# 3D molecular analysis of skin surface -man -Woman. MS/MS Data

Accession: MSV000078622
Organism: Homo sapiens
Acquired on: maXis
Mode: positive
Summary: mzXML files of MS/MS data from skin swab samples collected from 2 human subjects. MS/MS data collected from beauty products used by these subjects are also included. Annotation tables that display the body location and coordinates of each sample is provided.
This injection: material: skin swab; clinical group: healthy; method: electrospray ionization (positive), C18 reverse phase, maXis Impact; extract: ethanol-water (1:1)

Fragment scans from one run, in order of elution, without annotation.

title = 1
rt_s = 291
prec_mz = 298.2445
<p m="280.2607" h="100"/>
<p m="257.2512" h="21"/>
<p m="281.2662" h="20"/>
<p m="197.1878" h="14"/>
<p m="217.1392" h="12"/>
<p m="262.2573" h="12"/>
<p m="94.0748" h="12"/>
<p m="168.0788" h="11"/>
<p m="215.0652" h="11"/>
<p m="163.1493" h="11"/>
<p m="212.0410" h="10"/>
<p m="251.1658" h="10"/>
<p m="231.1880" h="10"/>
<p m="250.2552" h="10"/>
<p m="126.1269" h="9"/>
<p m="218.8668" h="9"/>
<p m="281.0577" h="9"/>
<p m="212.9431" h="9"/>
<p m="278.2456" h="9"/>
<p m="251.2542" h="9"/>
<p m="237.1196" h="7"/>
<p m="282.2666" h="7"/>
$$$$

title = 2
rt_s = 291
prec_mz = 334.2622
<p m="316.2856" h="100"/>
<p m="298.2769" h="57"/>
<p m="317.2867" h="54"/>
<p m="327.1715" h="26"/>
<p m="144.1795" h="25"/>
<p m="302.8418" h="25"/>
<p m="237.2207" h="24"/>
<p m="254.8247" h="24"/>
<p m="228.1332" h="24"/>
<p m="308.0061" h="24"/>
<p m="149.0707" h="23"/>
<p m="81.8778" h="23"/>
<p m="319.1906" h="20"/>
<p m="137.0749" h="19"/>
<p m="186.0929" h="19"/>
<p m="295.1276" h="19"/>
<p m="332.3135" h="19"/>
<p m="332.2337" h="18"/>
<p m="245.0569" h="18"/>
<p m="226.0611" h="17"/>
<p m="215.1499" h="17"/>
<p m="291.1550" h="17"/>
$$$$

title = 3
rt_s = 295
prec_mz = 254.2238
<p m="95.8549" h="100"/>
<p m="237.1809" h="98"/>
<p m="239.1494" h="95"/>
<p m="152.0691" h="89"/>
<p m="238.1964" h="65"/>
<p m="245.1411" h="65"/>
<p m="219.2085" h="64"/>
<p m="183.0866" h="60"/>
<p m="224.2337" h="53"/>
<p m="236.2391" h="51"/>
<p m="105.0464" h="11"/>
$$$$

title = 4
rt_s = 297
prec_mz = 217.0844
<p m="177.1077" h="100"/>
<p m="215.1627" h="93"/>
<p m="158.0781" h="78"/>
<p m="194.0513" h="75"/>
<p m="200.1272" h="73"/>
<p m="209.1332" h="64"/>
<p m="141.0901" h="60"/>
<p m="176.9700" h="24"/>
<p m="78.9004" h="11"/>
<p m="128.8862" h="11"/>
$$$$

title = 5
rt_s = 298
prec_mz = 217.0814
<p m="187.1288" h="100"/>
<p m="161.0417" h="81"/>
<p m="136.1284" h="77"/>
<p m="139.1141" h="62"/>
<p m="215.1443" h="57"/>
$$$$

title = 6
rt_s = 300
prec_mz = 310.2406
<p m="270.2844" h="100"/>
<p m="155.1051" h="83"/>
<p m="119.0881" h="78"/>
<p m="299.8611" h="76"/>
<p m="255.1175" h="75"/>
<p m="235.1141" h="71"/>
<p m="173.0793" h="68"/>
<p m="191.0692" h="68"/>
<p m="209.1161" h="66"/>
<p m="137.0588" h="64"/>
<p m="271.2537" h="64"/>
<p m="92.0708" h="61"/>
<p m="265.1790" h="61"/>
<p m="180.9927" h="59"/>
<p m="248.9353" h="58"/>
<p m="257.1908" h="58"/>
<p m="151.0111" h="39"/>
$$$$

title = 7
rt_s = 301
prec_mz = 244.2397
<p m="216.1233" h="100"/>
<p m="96.0929" h="88"/>
<p m="177.9723" h="88"/>
<p m="205.1269" h="87"/>
<p m="189.1268" h="71"/>
<p m="185.0415" h="67"/>
<p m="227.9353" h="65"/>
<p m="183.9981" h="63"/>
<p m="199.9867" h="60"/>
<p m="227.1489" h="58"/>
<p m="242.1472" h="50"/>
$$$$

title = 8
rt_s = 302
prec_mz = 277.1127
<p m="275.1117" h="100"/>
<p m="267.1432" h="53"/>
<p m="234.1662" h="52"/>
<p m="158.0257" h="51"/>
<p m="220.1054" h="51"/>
<p m="143.0232" h="49"/>
<p m="210.9677" h="44"/>
<p m="245.0823" h="40"/>
<p m="151.0161" h="28"/>
<p m="189.1268" h="17"/>
<p m="118.8884" h="7"/>
$$$$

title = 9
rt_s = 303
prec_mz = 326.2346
<p m="285.2796" h="100"/>
<p m="272.0770" h="34"/>
<p m="137.0728" h="30"/>
<p m="284.1056" h="30"/>
<p m="303.2857" h="30"/>
<p m="133.0857" h="29"/>
<p m="304.2881" h="28"/>
<p m="165.1279" h="26"/>
<p m="243.2353" h="26"/>
<p m="145.1299" h="25"/>
<p m="284.1425" h="25"/>
<p m="173.1552" h="23"/>
<p m="323.2069" h="22"/>
<p m="267.2668" h="21"/>
<p m="141.1021" h="20"/>
<p m="265.0981" h="19"/>
<p m="234.1235" h="18"/>
<p m="170.1077" h="10"/>
$$$$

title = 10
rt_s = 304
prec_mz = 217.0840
<p m="122.9714" h="100"/>
<p m="134.9424" h="77"/>
<p m="212.0557" h="75"/>
<p m="215.1823" h="74"/>
<p m="169.1229" h="71"/>
<p m="135.0068" h="69"/>
<p m="137.0075" h="62"/>
<p m="185.1010" h="55"/>
<p m="175.9947" h="48"/>
<p m="80.8942" h="22"/>
$$$$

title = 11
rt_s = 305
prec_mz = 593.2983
<p m="591.3393" h="100"/>
<p m="442.2621" h="67"/>
<p m="325.9278" h="62"/>
<p m="436.2024" h="61"/>
<p m="590.6406" h="59"/>
<p m="241.0336" h="56"/>
<p m="293.9157" h="55"/>
<p m="565.1970" h="55"/>
<p m="220.1201" h="54"/>
<p m="245.1383" h="54"/>
<p m="375.2284" h="54"/>
<p m="379.2053" h="54"/>
<p m="533.3055" h="54"/>
<p m="436.1609" h="53"/>
<p m="499.9523" h="52"/>
<p m="147.1312" h="51"/>
<p m="248.0663" h="51"/>
<p m="403.2355" h="51"/>
<p m="335.2151" h="49"/>
<p m="289.1758" h="47"/>
<p m="553.4550" h="46"/>
<p m="403.9151" h="44"/>
$$$$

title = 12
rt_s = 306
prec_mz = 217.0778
<p m="128.9925" h="100"/>
<p m="164.7982" h="85"/>
<p m="146.9960" h="70"/>
<p m="153.0352" h="70"/>
<p m="215.2056" h="68"/>
<p m="170.1544" h="26"/>
$$$$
